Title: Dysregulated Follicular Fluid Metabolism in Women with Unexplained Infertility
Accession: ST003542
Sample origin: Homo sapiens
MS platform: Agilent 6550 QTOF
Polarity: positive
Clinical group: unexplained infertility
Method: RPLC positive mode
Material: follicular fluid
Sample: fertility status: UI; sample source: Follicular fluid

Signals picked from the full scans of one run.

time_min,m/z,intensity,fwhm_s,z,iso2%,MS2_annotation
1.03,142.999,4.9e5,12,-,-,
1.03,185.063,3.3e5,12,1,18,
1.03,127.022,3.3e5,12,-,-,
1.03,107.042,3.1e5,12,1,2,
1.03,129.992,2.8e5,12,-,-,
1.03,136.062,1.3e5,12,-,-,
1.03,201.040,1.2e5,12,-,-,
1.03,188.033,8.7e4,12,-,-,
1.03,127.555,8.3e4,12,-,-,
1.03,175.034,8.1e4,17,-,-,
1.03,172.055,7.9e4,12,-,-,
1.03,115.005,7.1e4,12,-,-,
1.03,128.022,6.6e4,17,-,-,
1.03,129.019,6.3e4,12,-,-,
1.03,143.996,5.8e4,12,-,-,
1.03,113.962,5.2e4,9,-,-,
1.03,130.977,5.0e4,17,-,-,
1.03,168.048,5.0e4,12,-,-,
1.03,107.543,4.5e4,17,-,-,
1.03,119.047,3.6e4,17,-,-,
1.03,141.956,3.6e4,17,-,-,
1.03,125.984,3.1e4,12,-,-,
1.03,184.025,2.8e4,12,-,-,
1.03,128.074,2.5e4,19,-,-,
1.03,112.976,2.4e4,17,-,-,
1.03,139.986,2.4e4,17,-,-,
1.03,157.015,2.3e4,17,-,-,
1.03,171.017,2.1e4,12,-,-,
1.03,136.563,2.0e4,17,-,-,
1.03,176.034,1.7e4,9,-,-,
1.03,172.003,1.5e4,21,-,-,
1.03,156.031,1.5e4,9,-,-,
1.03,202.040,1.4e4,19,-,-,
1.03,155.039,1.4e4,19,-,-,
1.03,128.056,1.3e4,19,-,-,
1.03,169.987,1.2e4,12,-,-,
1.07,342.134,2.2e4,11,-,-,
1.12,131.116,4.7e5,11,1,-,
1.12,365.101,1.3e5,11,1,-,
1.12,527.151,4.0e4,17,-,-,
1.20,299.039,1.0e5,17,1,9,
1.20,169.055,1.8e4,11,-,-,
1.20,191.037,1.6e4,11,-,-,
1.25,239.103,3.6e6,11,1,4,
1.25,175.116,1.0e5,16,1,-,
1.25,263.082,8.3e4,19,-,-,
1.25,130.048,4.4e4,16,-,-,
1.25,156.074,2.0e4,16,-,-,
1.25,374.142,1.7e4,11,-,-,
1.25,147.074,1.5e4,16,-,-,
1.25,110.069,1.5e4,16,-,-,
1.30,352.160,2.2e5,14,1,-,
1.30,132.075,8.7e4,14,1,-,
1.30,227.122,3.3e4,12,-,-,C8H15N6O2+
1.30,145.131,2.2e4,14,1,-,
1.30,136.046,2.1e4,14,-,-,
1.30,370.170,2.0e4,11,-,-,
1.30,150.110,1.9e4,14,-,-,
1.30,335.090,1.2e4,19,1,-,
1.30,133.029,1.2e4,14,-,-,
1.30,150.056,1.1e4,14,-,-,
1.39,114.064,1.6e6,15,1,-,
1.39,132.100,2.1e5,16,1,-,
1.39,129.064,2.5e4,15,-,-,
1.39,276.140,1.7e4,15,-,-,
1.39,121.037,1.6e4,15,-,-,
1.39,360.162,1.5e4,12,-,-,
1.39,294.150,1.1e4,12,-,-,
1.44,120.079,9.0e5,16,1,-,
1.44,116.069,4.9e5,16,1,6,
1.44,166.084,4.0e5,11,1,-,
1.44,103.053,1.1e5,16,1,-,
1.44,222.109,5.9e4,11,-,-,
1.44,269.085,3.9e4,24,1,-,
1.44,406.137,2.5e4,11,1,-,
1.44,159.147,2.5e4,16,-,-,
1.44,362.166,2.3e4,11,1,-,
1.44,153.063,2.3e4,19,1,-,
1.44,144.078,1.5e4,29,1,-,
1.44,123.053,1.2e4,14,-,-,
1.50,130.107,2.4e5,14,-,-,
1.50,188.067,9.9e4,32,1,-,
1.50,160.094,9.8e4,14,1,-,
1.50,158.061,4.1e4,21,1,-,
1.50,175.087,3.2e4,21,-,-,
1.50,154.095,2.1e4,14,-,-,
1.57,162.110,1.5e6,15,1,1,
1.57,208.151,3.0e4,21,1,-,
1.57,205.094,2.4e4,36,-,-,
1.57,146.058,1.6e4,33,-,-,
1.57,170.057,1.2e4,33,1,-,
1.62,247.104,1.1e5,24,1,2,
1.62,159.089,6.9e4,28,-,-,
1.62,187.104,6.8e4,17,-,-,
1.62,201.099,6.4e4,28,1,2,
1.62,135.045,4.9e4,17,-,-,
1.62,130.063,4.2e4,28,1,-,
1.62,120.042,1.9e4,24,-,-,
1.62,229.094,1.8e4,28,1,-,
1.62,102.090,1.6e4,17,-,-,
1.62,194.114,1.4e4,36,1,-,
1.62,266.155,1.3e4,17,-,-,
1.62,146.090,1.1e4,17,-,-,
1.62,117.055,1.1e4,33,-,-,
1.70,130.084,7.2e4,16,1,-,
1.70,158.151,3.8e4,21,-,-,
1.70,181.069,2.7e4,25,-,-,
1.70,113.105,2.6e4,16,-,-,
1.70,172.094,2.4e4,13,-,-,
1.70,173.075,1.6e4,16,1,-,
1.78,169.094,1.7e4,34,-,-,
1.85,104.106,8.6e5,21,1,-,
1.91,118.085,2.1e6,18,1,-,
2.08,138.053,1.9e5,18,1,-,
2.08,258.106,4.4e4,13,1,2,
2.15,187.141,8.2e4,25,1,1,
2.21,236.145,3.5e4,19,1,2,
2.21,201.099,2.6e4,48,-,-,
2.33,146.115,1.2e4,23,-,-,
2.39,116.069,3.1e4,78,1,-,
2.53,195.085,5.1e4,38,1,-,
2.55,153.063,1.9e4,24,-,-,
2.55,136.037,1.1e4,24,1,-,
2.61,132.971,1.1e4,162,-,-,
2.84,204.120,3.8e5,22,1,1,
2.89,127.555,1.0e4,204,-,-,
3.19,107.042,3.3e4,379,-,-,
3.25,197.125,2.7e4,28,1,-,
3.31,302.192,3.1e4,35,1,3,
3.31,217.101,2.9e4,27,1,-,
3.41,144.100,4.7e5,21,1,1,
3.47,202.177,2.0e6,21,1,1,
3.47,102.090,3.8e4,21,1,-,
3.47,195.111,2.1e4,35,1,-,
3.78,188.068,2.1e5,26,1,1,
3.78,247.140,1.8e5,30,1,-,
3.78,118.063,3.6e4,30,1,-,
3.78,144.078,2.9e4,27,-,-,
3.78,146.058,2.4e4,30,1,-,
3.78,170.057,1.1e4,30,-,-,
3.98,112.074,1.6e4,22,1,-,
4.08,218.135,2.9e4,15,1,-,
4.13,100.074,1.8e6,23,1,-,
4.13,646.263,1.6e5,17,2,-,
4.13,974.885,1.1e4,17,1,-,
4.19,208.131,1.1e7,24,1,1,
4.19,635.279,2.8e6,13,1,6,
4.19,318.143,8.3e5,17,1,2,
4.19,259.070,7.2e5,17,1,1,
4.19,952.416,3.2e5,13,1,10,
4.19,657.260,2.5e5,13,1,5,
4.19,340.124,2.2e5,17,1,2,
4.19,180.099,2.1e5,17,1,1,
4.19,138.052,9.4e4,17,1,-,
4.19,974.386,6.9e4,17,1,27,
4.19,166.083,6.5e4,17,1,-,
4.19,179.091,5.9e4,17,-,-,
4.19,177.088,5.3e4,17,1,-,
4.19,654.251,5.1e4,13,2,-,
4.19,990.361,4.7e4,13,1,12,
4.19,812.819,4.5e4,13,2,-,
4.19,123.042,4.3e4,17,1,-,
4.19,203.007,4.3e4,17,1,-,
4.19,230.112,4.0e4,17,-,-,
4.19,281.051,3.5e4,17,1,-,
4.19,362.105,3.4e4,24,1,-,
4.19,231.038,3.1e4,17,1,-,
4.19,996.377,3.0e4,17,1,15,
4.19,679.241,2.3e4,17,1,-,
4.19,149.057,2.2e4,17,-,-,
4.19,495.683,1.7e4,13,2,-,
4.19,167.068,1.5e4,17,1,-,
4.19,823.806,1.4e4,17,2,-,
4.19,673.226,1.3e4,17,1,-,
4.19,982.373,1.3e4,17,2,-,
4.19,804.830,1.2e4,13,2,-,
4.19,841.795,1.1e4,17,2,-,
4.19,356.096,1.1e4,17,1,-,
4.25,775.228,2.4e4,21,1,15,
4.30,231.116,4.5e4,15,1,-,
4.37,156.100,3.1e6,15,1,1,
4.37,110.095,2.3e4,15,-,-,
4.44,229.151,4.9e4,20,1,-,
4.44,105.035,2.0e4,17,-,-,
4.44,211.140,1.5e4,36,-,-,
4.44,443.005,1.1e4,20,-,-,
4.50,118.085,1.2e5,25,-,-,
4.50,346.217,8.5e4,16,1,-,
4.50,227.172,7.1e4,16,1,-,
4.50,194.114,2.8e4,25,1,-,
4.50,245.096,2.4e4,16,-,-,
4.50,224.125,1.3e4,20,-,-,
4.58,261.127,3.5e4,17,1,-,
4.58,111.078,1.4e4,264,-,-,
4.58,239.145,1.4e4,17,1,6,
4.64,206.114,1.1e4,13,-,-,
4.72,272.181,3.8e4,21,1,-,
4.72,245.132,2.7e4,17,1,-,
4.79,114.090,4.6e5,21,1,-,
4.79,232.151,1.4e4,26,1,-,
4.79,259.111,1.3e4,21,-,-,
4.86,158.115,1.1e6,16,1,1,
4.86,363.211,2.0e4,28,1,-,
4.93,246.202,6.9e4,14,1,-,
4.93,275.142,2.3e4,23,1,-,
4.99,346.172,1.7e4,23,1,-,
5.03,102.126,1.1e4,22,-,-,
5.03,241.151,1.1e4,15,1,-,
5.10,185.126,2.2e5,15,1,-,
5.10,126.089,1.2e5,18,1,-,
5.10,125.105,3.8e4,15,-,-,
5.10,207.107,2.8e4,15,-,-,
5.10,305.153,1.6e4,15,1,-,
5.10,283.170,1.4e4,15,-,-,
5.10,143.115,1.1e4,15,-,-,
5.10,246.166,1.0e4,19,1,-,
5.19,316.207,2.6e5,35,1,2,
5.24,289.158,1.9e4,18,-,-,
5.24,314.155,1.6e4,27,1,-,
5.24,217.166,1.4e4,22,-,-,
5.31,130.156,2.0e4,22,1,-,
5.31,255.155,1.5e4,22,1,-,
5.31,303.136,1.1e4,17,-,-,
5.40,416.222,1.0e5,19,1,-,
5.40,170.115,6.6e4,19,1,-,
5.40,319.168,1.2e4,22,1,-,
5.48,221.166,2.3e4,23,2,-,
5.48,441.325,1.9e4,26,1,-,
5.48,179.103,1.1e4,61,-,-,
5.56,333.099,2.5e4,42,1,5,
5.56,344.223,1.6e4,17,-,-,
5.56,304.206,1.5e4,17,-,-,
5.56,349.178,1.1e4,17,-,-,
5.56,123.114,1.1e4,57,1,-,
5.61,238.096,1.2e6,20,1,30,
5.61,485.352,2.9e5,17,1,4,C26H49N2O6+
5.61,243.179,2.6e5,17,2,-,
5.61,125.013,2.0e5,20,1,31,
5.61,521.328,1.1e5,17,1,31,
5.61,207.054,7.9e4,15,1,-,
5.61,220.085,5.9e4,15,1,30,
5.61,179.060,3.1e4,15,1,32,C11H12Cl+
5.61,302.191,3.0e4,20,-,-,
5.61,260.181,2.0e4,17,-,-,
5.61,265.186,1.6e4,17,-,-,
5.61,333.183,1.6e4,17,-,-,
5.61,102.090,1.2e4,22,-,-,
5.61,167.068,1.1e4,65,1,-,
5.61,165.007,1.1e4,15,-,-,
5.68,128.059,1.8e4,24,-,-,
5.68,109.099,1.6e4,55,1,-,
5.68,311.142,1.5e4,24,1,-,
5.68,460.247,1.4e4,19,1,-,
5.68,624.263,1.4e4,19,1,34,
5.76,340.254,1.3e5,16,1,-,
5.76,310.196,3.5e4,26,-,-,
5.76,362.236,1.9e4,16,-,-,
5.76,195.098,1.5e4,65,-,-,
5.76,334.217,1.4e4,22,-,-,
5.81,248.218,7.5e4,15,1,-,
5.81,308.181,4.3e4,19,1,-,
5.81,334.173,3.1e4,15,1,-,
5.81,251.123,2.4e4,34,1,-,
5.81,106.084,2.4e4,18,-,-,
5.81,360.232,1.2e4,27,-,-,
5.88,286.212,3.3e5,18,1,-,
5.88,311.181,9.6e4,27,1,3,
5.88,388.249,3.1e4,11,1,-,
5.88,237.108,1.8e4,27,-,-,
5.88,267.118,1.7e4,36,1,-,
5.88,255.118,1.4e4,36,1,-,
5.88,393.202,1.3e4,23,-,-,
5.88,333.163,1.3e4,21,-,-,
5.92,432.233,7.1e5,32,1,4,
5.92,387.175,4.7e5,36,1,3,
5.92,105.068,1.4e5,36,1,-,
5.92,404.201,7.2e4,36,1,4,
5.92,315.093,4.0e4,35,1,-,
5.92,418.216,3.8e4,32,1,5,
5.92,585.366,3.5e4,27,1,7,
5.92,209.114,3.1e4,32,1,-,
5.92,409.156,3.0e4,36,1,5,
5.92,347.118,2.9e4,35,1,-,
5.92,356.237,2.9e4,32,1,24,
5.92,392.175,2.9e4,35,1,-,
5.92,271.103,2.5e4,35,1,10,
5.92,121.063,1.7e4,36,1,-,
5.92,312.211,1.4e4,30,-,-,
5.92,254.101,1.4e4,35,-,-,
5.92,122.094,1.3e4,21,-,-,
5.92,372.253,1.1e4,27,-,-,
5.99,293.185,1.9e4,27,2,-,
6.06,130.157,2.2e5,17,1,-,
6.06,346.217,3.1e4,28,-,-,
6.06,323.142,2.0e4,28,1,-,
6.06,218.208,1.9e4,28,1,-,
6.06,295.186,1.7e4,23,1,-,
6.06,269.134,1.5e4,28,1,-,
6.06,107.084,1.1e4,32,-,-,
6.06,181.119,1.0e4,32,1,-,
6.12,225.087,2.2e4,28,1,-,
6.21,430.237,5.8e4,19,1,-,
6.21,347.217,2.3e4,41,1,-,
6.21,275.196,1.2e4,32,1,-,
6.26,288.212,6.7e4,25,-,-,
6.26,265.191,2.6e4,22,2,-,
6.26,389.246,1.2e4,16,1,-,
6.26,529.377,1.1e4,25,1,-,
6.34,314.228,7.3e4,32,-,-,
6.34,315.200,1.2e4,29,2,-,
6.39,158.152,6.0e5,21,1,-,
6.39,453.337,1.2e5,16,1,4,
6.39,235.129,4.2e4,24,1,-,
6.39,475.319,2.9e4,16,-,-,
6.39,283.113,2.0e4,36,1,-,
6.48,279.089,9.1e4,24,1,-,
6.48,246.239,5.2e4,35,1,-,
6.48,448.226,3.3e4,40,1,6,
6.53,271.074,1.3e4,30,1,-,
6.53,273.181,1.2e4,27,1,-,
6.61,331.222,1.4e6,30,1,-,
6.61,333.235,8.8e4,28,1,3,
6.61,599.382,6.0e4,25,1,7,
6.61,300.195,4.7e4,28,2,-,
6.61,313.211,2.9e4,30,-,-,
6.61,271.201,1.4e4,35,1,-,
6.61,328.243,1.1e4,28,-,-,
6.66,289.212,4.2e4,26,1,-,
6.66,228.228,3.7e4,32,1,-,
6.66,123.078,2.3e4,92,1,-,
6.66,326.080,1.2e4,19,-,-,
6.72,316.243,7.4e4,28,-,-,
6.72,384.767,4.4e4,34,2,-,
6.79,387.187,1.6e5,27,1,3,
6.79,520.326,1.8e4,15,-,-,
6.79,331.125,1.6e4,35,1,-,
6.79,184.166,1.4e4,23,-,-,
6.85,566.420,2.5e4,17,-,-,
6.85,418.220,1.1e4,58,-,-,
6.92,235.165,3.4e4,38,1,-,
6.92,230.244,1.4e4,42,1,-,
7.00,274.270,4.5e5,36,1,2,
7.00,281.134,3.5e4,36,1,-,
7.00,135.078,3.3e4,42,1,-,
7.00,494.247,2.1e4,36,1,-,
7.00,397.195,1.3e4,36,1,-,
7.00,117.068,1.2e4,50,-,-,
7.00,434.241,1.1e4,36,-,-,
7.05,460.264,2.7e6,36,1,4,
7.05,415.206,1.7e6,36,1,3,
7.05,119.084,4.1e5,36,1,-,
7.05,446.248,1.3e5,36,1,6,
7.05,437.188,8.6e4,39,1,5,
7.05,474.278,3.4e4,36,1,-,
7.05,471.300,2.5e4,31,1,-,
7.05,342.259,2.5e4,44,1,-,
7.05,486.259,2.1e4,39,1,9,
7.05,295.113,1.6e4,36,1,-,
7.05,103.053,1.2e4,39,-,-,
7.11,249.181,2.6e4,34,1,-,
7.11,115.052,2.3e4,102,1,-,
7.20,286.140,2.3e5,82,1,-,
7.24,111.042,1.2e5,444,-,-,
7.24,329.207,2.1e4,30,1,-,
7.31,288.285,2.7e4,30,1,-,
7.31,119.047,1.7e4,134,-,-,
7.31,318.295,1.6e4,32,1,-,
7.36,317.242,4.0e5,39,1,2,
7.36,368.274,2.4e4,32,1,-,
7.36,344.274,2.2e4,32,1,-,
7.36,299.232,1.8e4,34,1,-,
7.36,256.205,1.2e4,19,-,-,
7.36,441.782,1.2e4,34,2,-,
7.45,414.233,3.0e4,29,-,-,
7.45,369.176,2.3e4,34,1,-,
7.45,571.315,1.1e4,24,1,-,
7.49,301.137,1.1e5,36,1,2,
7.49,149.021,1.1e5,36,1,-,
7.49,279.155,8.8e4,36,1,3,
7.49,324.212,8.3e4,36,1,3,
7.49,473.316,1.2e4,39,1,-,
7.49,255.207,1.0e4,72,-,-,
7.56,315.228,5.6e6,47,1,-,
7.56,297.217,5.7e4,51,1,-,
7.56,205.083,3.4e4,31,1,-,
7.56,109.063,2.0e4,58,-,-,
7.56,128.060,1.4e4,129,-,-,
7.56,402.222,1.4e4,58,1,-,
7.56,121.026,1.3e4,39,-,-,
7.56,279.207,1.1e4,51,1,-,
7.64,142.999,3.4e4,208,-,-,
7.64,512.327,2.1e4,32,1,-,
7.64,313.229,1.2e4,17,-,-,
7.64,428.309,1.1e4,35,-,-,
7.68,609.274,5.5e5,30,1,7,
7.68,414.297,1.4e4,42,-,-,
7.75,478.382,5.0e4,36,1,8,
7.75,370.290,4.2e4,40,1,-,
7.84,302.301,1.2e5,36,1,2,
7.84,415.315,6.3e4,46,1,-,
